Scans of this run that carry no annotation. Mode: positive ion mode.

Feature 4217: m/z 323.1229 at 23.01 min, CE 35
305.999,9999

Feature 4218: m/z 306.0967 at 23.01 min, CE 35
130.112,9999

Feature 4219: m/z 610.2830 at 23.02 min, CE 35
174.148,278 195.069,1670 224.180,298 236.187,839 365.237,1185 366.253,461 368.140,1117 369.278,275 397.236,9931 398.243,2971 436.128,1448 437.214,438 448.226,9999 449.197,3117 577.311,2428 578.387,1205 591.155,259 592.153,251

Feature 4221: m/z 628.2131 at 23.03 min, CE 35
215.139,433 296.115,578 381.258,705 383.410,946 413.189,1272 414.396,1147 415.237,4182 416.413,1004 441.969,393 448.187,1108 452.083,583 504.760,405 506.086,404 538.064,614 595.444,529 609.249,9999 610.249,2252 611.287,773

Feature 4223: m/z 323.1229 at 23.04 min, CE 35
305.977,9999

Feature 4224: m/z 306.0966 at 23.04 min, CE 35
130.079,9999

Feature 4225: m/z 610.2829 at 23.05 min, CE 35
174.155,254 195.182,1628 224.195,316 236.182,830 336.242,258 365.265,1175 366.308,481 368.187,1186 369.269,316 397.265,9545 398.265,3696 436.179,1346 437.117,368 448.218,9999 449.248,3110 577.292,2059 578.307,1444 592.285,402

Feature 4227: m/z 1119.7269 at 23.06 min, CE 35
476.104,9999 618.856,3486 799.616,4348 927.244,6030 963.746,4763 1006.677,3637 1021.476,5165

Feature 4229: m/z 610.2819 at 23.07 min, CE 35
195.086,1514 236.201,847 365.256,986 366.332,507 368.234,1032 369.306,269 397.296,9999 398.298,2597 404.145,218 434.206,266 436.127,1257 437.325,409 448.212,9413 449.185,2854 577.305,2007 578.244,1003 591.202,216 592.257,413

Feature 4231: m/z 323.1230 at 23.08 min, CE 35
277.199,492 281.831,337 305.986,9999

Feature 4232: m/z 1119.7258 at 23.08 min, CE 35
522.276,2369 529.492,3610 540.333,1350 685.165,3833 742.232,4729 958.578,2954 1009.343,9999 1087.640,2058

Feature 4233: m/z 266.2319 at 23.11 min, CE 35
138.140,335 166.155,1237 166.973,580 196.253,291 202.078,6196 203.003,517 222.073,245 238.084,9999 239.024,326 248.136,815 249.053,936 249.848,551 251.042,2942

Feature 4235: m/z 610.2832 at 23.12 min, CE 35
174.161,327 195.106,1457 224.283,260 236.221,690 365.316,1147 366.363,460 368.232,1117 397.283,9999 398.281,2162 434.221,242 436.279,1338 437.316,236 448.216,9921 449.241,2329 577.330,2134 578.364,890 591.211,210 592.221,365

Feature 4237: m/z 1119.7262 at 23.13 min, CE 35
515.252,5668 567.921,9999 664.479,6552 721.047,3337 770.355,6835 782.197,4675 970.880,7895 1031.685,8832 1044.852,6059

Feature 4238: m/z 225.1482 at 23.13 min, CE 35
147.159,352 161.168,264 183.101,491 183.976,796 196.927,461 198.874,216 207.110,9057 208.150,2147 209.173,9999 211.001,706

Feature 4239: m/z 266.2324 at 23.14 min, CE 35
166.064,1111 167.103,967 173.993,1037 175.144,601 202.072,4868 203.091,242 220.250,204 222.980,682 238.033,9999 239.090,439 248.179,1161 249.070,1915 250.045,575 250.932,2549

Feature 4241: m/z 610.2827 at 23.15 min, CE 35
174.158,220 195.111,1437 224.199,315 236.138,667 365.299,1092 366.300,432 368.204,1043 397.219,9999 398.235,2976 434.213,272 436.228,1517 437.315,322 448.244,9794 449.324,2829 577.303,2032 578.327,1105 591.246,219 592.247,410

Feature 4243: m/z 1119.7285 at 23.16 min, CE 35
410.349,3239 703.353,4843 786.448,8261 899.730,3791 1000.051,9999 1082.889,4487

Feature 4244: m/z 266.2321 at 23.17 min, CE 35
166.092,1021 167.166,378 174.141,535 194.975,401 202.019,6244 222.977,217 237.986,9999 238.960,677 248.055,1079 249.182,1129 249.927,619 251.045,2430 252.050,237

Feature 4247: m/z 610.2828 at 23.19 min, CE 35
195.203,1426 236.187,828 348.232,247 365.295,1243 366.219,580 368.243,1249 397.279,9755 398.267,3110 413.217,268 434.246,239 436.200,1378 437.319,431 448.246,9999 449.238,3227 577.301,2113 578.360,1070 591.187,231 592.348,367

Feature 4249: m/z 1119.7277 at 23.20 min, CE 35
379.299,2423 750.148,1787 899.309,2136 922.889,6308 968.474,9999 1046.310,6933 1059.127,3899 1062.007,5820 1083.065,2179 1091.729,2295 1101.647,3305

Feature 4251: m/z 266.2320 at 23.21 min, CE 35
137.959,330 166.032,1020 167.168,345 174.083,704 175.060,201 194.978,202 201.993,5605 222.971,456 237.999,9999 238.977,313 248.237,480 249.096,906 249.980,684 250.957,2431

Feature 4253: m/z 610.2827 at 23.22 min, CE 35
195.166,1306 224.241,250 236.133,671 365.249,1025 366.241,473 368.188,1009 369.223,253 397.213,9999 398.320,2319 434.227,313 436.131,1254 437.208,367 448.206,9716 449.286,2413 577.296,2334 578.340,859 591.225,289 592.246,327

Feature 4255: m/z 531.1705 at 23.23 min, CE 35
175.103,1489 207.096,9813 225.149,230 291.037,449 351.095,3408 369.048,9999

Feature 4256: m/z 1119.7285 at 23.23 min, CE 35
575.132,1339 621.455,800 745.930,2341 913.231,1948 997.449,396 1101.831,9999

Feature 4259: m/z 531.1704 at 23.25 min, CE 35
175.053,1538 207.168,9999 291.081,356 351.051,3103 369.039,9975

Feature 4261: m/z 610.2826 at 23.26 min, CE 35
195.122,1546 224.169,265 236.143,687 365.208,1107 366.205,443 368.156,1196 369.264,244 397.222,9999 398.230,2741 434.241,323 436.188,1356 437.104,352 448.201,9970 449.282,2593 577.266,2240 578.220,1023 591.494,311 592.312,319

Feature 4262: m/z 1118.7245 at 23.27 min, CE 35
649.407,9999

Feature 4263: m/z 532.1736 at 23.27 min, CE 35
175.150,893 176.057,445 207.132,8466 208.200,5073 226.048,211 351.089,1277 352.064,3366 369.077,4294 370.060,9999

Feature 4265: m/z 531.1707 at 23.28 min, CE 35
175.043,1628 207.086,9999 225.159,224 291.187,329 351.122,3664 368.436,769 369.042,8676

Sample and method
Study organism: Brassica oleracea var. capitata
Mass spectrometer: LTQ-FT (Thermo Fisher Scientific)
This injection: cultivar: YR Tenkuu; organism: Brassica oleracea var. capitata; tissue: leaf
Project: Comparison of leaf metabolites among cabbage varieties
